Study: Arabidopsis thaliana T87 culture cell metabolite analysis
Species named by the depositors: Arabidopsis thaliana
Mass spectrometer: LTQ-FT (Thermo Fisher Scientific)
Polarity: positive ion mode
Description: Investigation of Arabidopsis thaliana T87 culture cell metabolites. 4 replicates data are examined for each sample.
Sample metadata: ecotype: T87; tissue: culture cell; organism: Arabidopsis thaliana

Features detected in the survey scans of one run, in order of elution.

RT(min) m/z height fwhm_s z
40.59 660.350 3.9e4 11 -
40.59 249.206 3.5e4 73 -
40.59 231.466 3.3e4 17 3
40.59 515.311 2.9e4 14 -
40.59 330.185 2.8e4 7 -
40.59 451.249 2.7e4 11 3
40.59 350.180 2.7e4 9 -
40.59 677.331 2.4e4 12 -
40.59 738.428 1.9e4 6 -
40.59 677.339 1.9e4 13 -
40.59 659.388 1.8e4 12 -
40.59 458.585 1.7e4 11 -
40.59 233.121 1.6e4 9 -
40.59 677.450 1.5e4 15 -
40.59 223.483 1.2e4 12 -
40.59 686.376 1.1e4 13 -
40.60 225.794 5.6e4 7 -
40.60 347.198 5.6e4 17 2
40.60 1380.704 4.2e4 5 2
40.60 353.264 4.1e4 15 -
40.60 983.469 3.8e4 9 -
40.60 676.853 3.8e4 11 -
40.60 451.258 3.2e4 4 3
40.60 685.875 2.9e4 12 -
40.60 678.405 2.6e4 14 -
40.60 456.924 2.4e4 14 3
40.60 456.934 2.3e4 10 -
40.60 677.298 2.1e4 10 -
40.60 677.313 2.0e4 14 -
40.60 458.572 1.8e4 14 3
40.60 722.411 1.7e4 15 -
40.60 677.460 1.2e4 12 -
40.62 1376.649 4.5e4 16 1
40.62 685.398 3.9e4 14 2
40.62 1379.741 3.2e4 6 -
40.62 1382.210 2.0e4 6 -
40.62 456.929 1.5e4 15 3
40.63 249.206 4.7e4 4 -
40.63 700.340 3.3e4 10 -
40.63 497.301 2.2e4 4 -
40.63 349.682 2.0e4 20 -
40.63 233.121 1.4e4 6 -
40.63 677.422 1.0e4 7 -
40.63 231.804 1.0e4 5 -
40.63 694.357 6.9e3 7 -
40.65 1036.037 3.2e4 18 -
40.65 1043.520 2.8e4 16 -
40.65 350.181 1.9e4 9 -
40.65 686.610 1.2e4 7 -
40.66 704.335 3.4e4 16 -
40.66 347.699 1.8e4 17 -
40.66 694.494 4.8e3 6 -
40.68 271.188 4.3e4 42 -
40.68 249.206 4.0e4 5 -
40.68 266.232 3.7e4 17 -
40.68 225.794 2.8e4 4 -
40.68 233.119 1.1e4 8 -
40.69 271.185 1.2e4 39 -
40.71 233.122 9.7e3 5 -
40.72 761.328 2.0e4 10 -
40.80 295.267 9.7e3 8 -
40.82 267.236 3.8e3 19 -
40.83 682.402 9.0e3 9 -
40.85 272.191 5.7e3 5 -
40.87 687.357 7.4e3 7 -
40.90 295.267 1.2e4 12 -
40.90 665.375 5.0e3 8 -
40.91 391.284 8.3e3 9 -
40.93 252.216 9.5e3 13 -
40.96 272.191 4.7e3 20 -
40.98 224.185 3.4e3 13 -
41.00 594.280 7.6e3 27 -
41.03 391.284 6.4e3 8 -
41.04 207.159 3.3e3 15 -
41.09 295.267 8.8e3 13 -
41.09 250.210 3.8e3 8 -
41.12 391.285 7.8e3 9 -
41.14 229.141 3.9e3 9 -
41.14 324.207 3.6e3 7 -
41.17 687.497 1.0e4 35 -
41.17 704.524 6.0e3 22 -
41.17 709.479 3.7e3 15 -
41.19 653.387 4.9e3 6 -
41.20 675.357 5.4e4 8 1
41.20 685.481 8.4e3 28 -
41.20 326.687 6.0e3 4 -
41.22 335.201 9.0e3 9 -
41.24 761.328 1.5e4 8 -
41.24 358.163 8.9e3 5 -
41.24 675.336 6.9e3 8 -
41.24 1327.729 6.2e3 5 -
41.25 1351.729 5.2e4 7 1
41.27 1346.773 4.9e4 6 1
41.27 704.335 2.1e4 7 -
41.27 730.287 1.6e4 22 -
41.27 699.384 9.6e3 7 -
41.27 694.330 7.2e3 8 -
41.28 338.682 3.6e4 5 2
41.28 635.364 1.9e4 9 -
41.30 1329.747 4.1e4 7 1
41.30 697.410 2.6e4 15 -
41.30 700.374 1.8e4 19 -
41.30 233.119 9.8e3 6 -
41.31 347.198 5.2e4 16 -
41.31 1036.038 3.3e4 10 -
41.31 225.791 2.5e4 13 3
41.31 1391.701 2.5e4 14 1
41.31 928.354 2.3e4 12 -
41.31 1043.020 2.2e4 14 2
41.31 704.837 2.0e4 16 -
41.33 347.204 5.1e4 16 2
41.33 354.272 4.1e4 5 -
41.33 515.311 3.8e4 13 1
41.33 225.794 3.3e4 11 3
41.33 225.792 2.9e4 12 3
41.33 231.469 2.5e4 8 3
41.33 349.673 2.5e4 8 -
41.33 231.468 2.5e4 16 3
41.33 687.849 1.9e4 9 2
41.33 225.789 1.9e4 10 3
41.33 687.876 1.9e4 12 2
41.33 456.934 1.6e4 10 -
41.33 329.682 1.3e4 12 -
41.34 1335.737 5.6e4 10 1
41.34 687.864 5.4e4 15 2
41.34 347.196 4.8e4 16 2
41.34 1191.692 3.8e4 9 1
41.34 1381.206 3.6e4 12 2
41.34 353.264 3.3e4 12 -
41.34 1001.482 3.2e4 9 -
41.34 231.466 3.0e4 14 3
41.34 257.661 2.3e4 11 -
41.34 590.343 1.8e4 10 -
41.34 231.465 1.6e4 11 3
41.34 678.407 1.3e4 10 -
41.34 716.333 1.3e4 10 -
41.34 233.120 1.2e4 18 -
41.34 1180.627 1.2e4 9 -
41.34 1354.543 1.2e4 6 -
41.36 1278.681 5.0e4 4 -
41.36 676.884 4.7e4 10 1
41.36 676.861 3.7e4 10 -
41.36 738.429 2.4e4 8 -
41.36 1279.188 1.9e4 8 -
41.36 451.581 1.8e4 7 -
41.36 456.926 1.7e4 13 -
41.36 451.588 1.7e4 13 -
41.36 231.800 1.3e4 14 -
41.36 233.116 1.0e4 16 -
41.37 1035.536 5.2e4 12 -
41.37 1380.704 4.9e4 7 1
41.37 497.312 4.0e4 10 -
41.37 1182.694 3.1e4 12 1
41.37 940.494 2.8e4 7 -
41.37 225.794 2.8e4 8 -
41.37 451.258 2.6e4 10 3
41.37 685.398 2.6e4 14 2
41.37 347.697 2.2e4 16 -
41.37 685.365 1.8e4 13 2
41.37 677.411 1.1e4 16 -
41.37 677.308 1.1e4 13 -
41.37 458.575 1.0e4 15 -
41.37 694.351 9.5e3 15 -
41.37 677.319 9.0e3 13 -
41.39 715.331 4.8e4 17 1
41.39 349.675 3.0e4 16 2
41.39 451.247 2.6e4 11 3
41.39 1042.519 2.6e4 10 -
41.39 1002.486 2.0e4 9 -
41.39 456.922 1.6e4 10 3
41.39 581.830 1.5e4 7 -
41.39 233.118 1.4e4 16 -
41.39 257.662 1.4e4 12 -
41.39 233.121 1.2e4 9 -
41.39 701.343 1.0e4 14 -
41.39 1034.489 8.5e3 11 -
41.40 680.385 2.4e4 12 -
41.40 685.373 2.2e4 12 2
41.40 687.851 2.1e4 6 -
41.40 676.852 2.1e4 5 2
41.40 451.244 1.8e4 10 3
41.40 722.412 1.3e4 16 -
41.40 1185.581 1.2e4 13 -
41.40 699.387 1.1e4 7 -
41.40 694.366 9.3e3 5 -
41.42 995.556 5.0e4 7 1
41.42 1165.666 4.5e4 9 -
41.42 1271.660 3.7e4 9 1
41.42 1277.678 2.8e4 7 2
41.42 532.349 2.0e4 7 -
41.42 339.192 1.8e4 7 -
41.42 358.164 1.6e4 11 -
41.42 694.502 7.8e3 15 -
41.43 325.237 2.9e4 6 -
41.43 349.682 2.6e4 10 2
41.43 1286.664 2.2e4 6 -
41.43 595.289 2.2e4 11 -
41.43 715.310 5.9e3 7 -
41.45 939.492 2.5e4 10 2
41.45 504.307 1.7e4 11 -
